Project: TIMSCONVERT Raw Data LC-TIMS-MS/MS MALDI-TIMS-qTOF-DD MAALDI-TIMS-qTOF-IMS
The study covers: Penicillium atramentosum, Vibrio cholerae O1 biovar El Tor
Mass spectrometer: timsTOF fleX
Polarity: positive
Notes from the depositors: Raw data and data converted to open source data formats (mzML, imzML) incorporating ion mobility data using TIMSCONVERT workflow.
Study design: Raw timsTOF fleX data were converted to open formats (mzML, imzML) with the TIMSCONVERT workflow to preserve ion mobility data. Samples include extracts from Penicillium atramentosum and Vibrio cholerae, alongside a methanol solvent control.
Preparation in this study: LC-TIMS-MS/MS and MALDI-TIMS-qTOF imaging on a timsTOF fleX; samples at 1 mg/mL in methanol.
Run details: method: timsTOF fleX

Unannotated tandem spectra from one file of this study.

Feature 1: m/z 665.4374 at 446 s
212.1389 45
221.1397 29
239.1572 32
243.1350 32
290.8568 31
409.0661 58
427.4901 62
439.0220 73
577.8817 100
663.4306 43

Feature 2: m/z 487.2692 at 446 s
95.0498 37
133.0888 34
135.1201 34
151.0393 41
151.0412 47
151.0432 54
183.0672 71
427.2451 100
427.2516 71
428.2550 48

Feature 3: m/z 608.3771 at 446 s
289.0969 63
290.6951 86
344.2079 72
369.9958 91
435.2786 100
522.3223 71
526.7922 68
548.3162 53
605.6190 60
608.3832 66

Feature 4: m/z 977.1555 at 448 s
103.0777 77
103.0793 45
109.0781 100
131.1290 40
133.0851 97
133.0870 85
133.0888 61
158.0920 45
173.1206 54
977.1541 53

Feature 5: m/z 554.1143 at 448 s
109.0748 100
129.0939 64
133.0888 78
133.0906 55
294.2028 60
311.1838 54
328.2260 52
332.4019 52
368.9023 63
394.9418 58

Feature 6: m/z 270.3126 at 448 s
100.1151 4
186.2238 8
186.2259 5
270.3139 17
270.3165 100

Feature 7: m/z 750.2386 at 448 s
101.0613 33
102.0694 69
103.0777 33
109.0781 23
116.0860 23
130.0959 23
133.0870 57
133.0888 100
133.0906 38
329.2173 24

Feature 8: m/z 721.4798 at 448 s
102.0694 52
103.0777 84
124.0820 55
131.0928 66
133.0870 100
133.0906 95
146.0969 53
147.1034 47
153.1030 57
502.5873 44

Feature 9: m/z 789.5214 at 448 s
102.0678 52
133.0851 69
133.0870 100
169.0857 50
219.1444 51
467.2790 64
607.4053 48
666.4257 47
776.8445 56
787.5355 55

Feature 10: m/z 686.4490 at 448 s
101.0613 27
102.0678 36
102.0694 100
103.0761 35
109.0781 33
129.0921 36
133.0870 73
133.0888 58
446.2999 27
683.7109 23

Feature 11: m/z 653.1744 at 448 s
101.0613 37
102.0678 49
109.0748 45
109.0781 45
124.0820 77
133.0870 86
133.0888 100
133.0906 35
147.1034 53
177.1147 67

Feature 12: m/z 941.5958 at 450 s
101.0597 38
103.0777 72
109.0764 36
117.0928 49
131.0765 41
131.0910 51
133.0870 100
133.0888 50
147.1034 49
177.1147 38

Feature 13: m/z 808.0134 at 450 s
101.0613 59
103.0793 81
131.0892 59
131.0928 65
133.0870 82
133.0888 78
293.1981 79
343.7302 65
701.1044 100
792.5190 75

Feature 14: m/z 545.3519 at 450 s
102.0694 88
131.0910 57
133.0870 100
133.0888 34
146.0931 39
177.1147 49
212.1343 34
235.1588 38
275.8422 33
305.2137 34

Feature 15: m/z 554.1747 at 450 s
102.0694 69
129.0921 61
133.0888 100
235.1540 82
244.8333 54
258.9165 54
306.2084 85
313.2081 54
336.7173 53
384.9160 53

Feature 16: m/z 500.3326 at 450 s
129.0921 100
153.1050 44
180.1094 44
221.8053 40
308.2082 46
324.9561 49
342.2523 40
382.2481 45
387.2137 51
497.2908 40

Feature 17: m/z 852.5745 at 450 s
101.0597 31
124.0837 24
133.0851 27
133.0870 100
133.0888 39
133.0906 49
134.0897 24
134.0952 30
147.1053 23
177.1168 28

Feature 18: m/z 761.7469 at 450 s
102.0678 57
103.0777 49
109.0764 48
124.0802 30
124.0820 47
129.0921 30
131.0711 30
133.0870 100
133.0888 87
177.1168 31

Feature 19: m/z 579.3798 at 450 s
101.0597 39
102.0694 48
103.0761 32
131.0910 35
133.0870 100
133.0888 78
168.1110 33
175.1182 36
177.1126 37
191.1315 41

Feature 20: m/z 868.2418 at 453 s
103.0761 42
103.0777 43
109.0797 49
124.0820 41
129.0903 35
129.0939 71
133.0870 87
133.0888 100
168.1110 29
868.2463 46

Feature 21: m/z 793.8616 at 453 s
101.0613 27
102.0678 54
102.0694 48
109.0764 25
129.0921 49
133.0870 100
133.0888 90
133.0906 31
793.8632 32
793.8676 62

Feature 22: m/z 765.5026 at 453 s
102.0726 41
109.0781 51
131.0910 45
133.0870 48
133.0888 100
133.0906 74
153.1050 50
177.1147 42
304.2041 35
765.5137 36

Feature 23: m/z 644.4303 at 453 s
101.0629 16
102.0694 100
102.0710 14
109.0764 25
133.0870 28
133.0888 76
376.9249 17
426.2657 15
479.3011 15
640.9088 15

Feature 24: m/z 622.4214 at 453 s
101.0629 62
102.0678 100
102.0710 56
103.0761 57
109.0764 54
129.0921 53
133.0870 80
133.0888 61
177.1147 73
323.8915 41

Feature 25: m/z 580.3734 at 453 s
102.0678 100
109.0781 66
124.0802 65
129.0921 62
133.0870 71
191.1315 78
301.7094 61
321.2152 100
360.7438 59
409.9423 57

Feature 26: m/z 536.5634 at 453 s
102.0678 67
124.0837 100
133.0870 86
133.0888 99
138.0974 74
183.1100 53
191.1315 65
299.6871 58
319.8940 59
363.7153 69

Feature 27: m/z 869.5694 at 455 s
102.0694 95
109.0764 34
124.0820 73
127.0783 32
129.0921 32
131.0892 48
131.0928 35
133.0870 100
160.1091 37
867.5899 57

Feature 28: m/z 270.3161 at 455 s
184.2108 5
270.3139 49
270.3165 86
270.3191 100

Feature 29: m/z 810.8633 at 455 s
103.0777 45
109.0764 55
131.0910 25
133.0870 69
133.0888 100
133.0924 27
808.5344 40
808.8670 41
809.2176 30
810.8637 30

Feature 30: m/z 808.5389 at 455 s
102.0694 41
103.0761 27
103.0777 37
103.0793 26
109.0764 32
124.0855 26
133.0851 24
133.0870 70
133.0888 100
147.1053 25
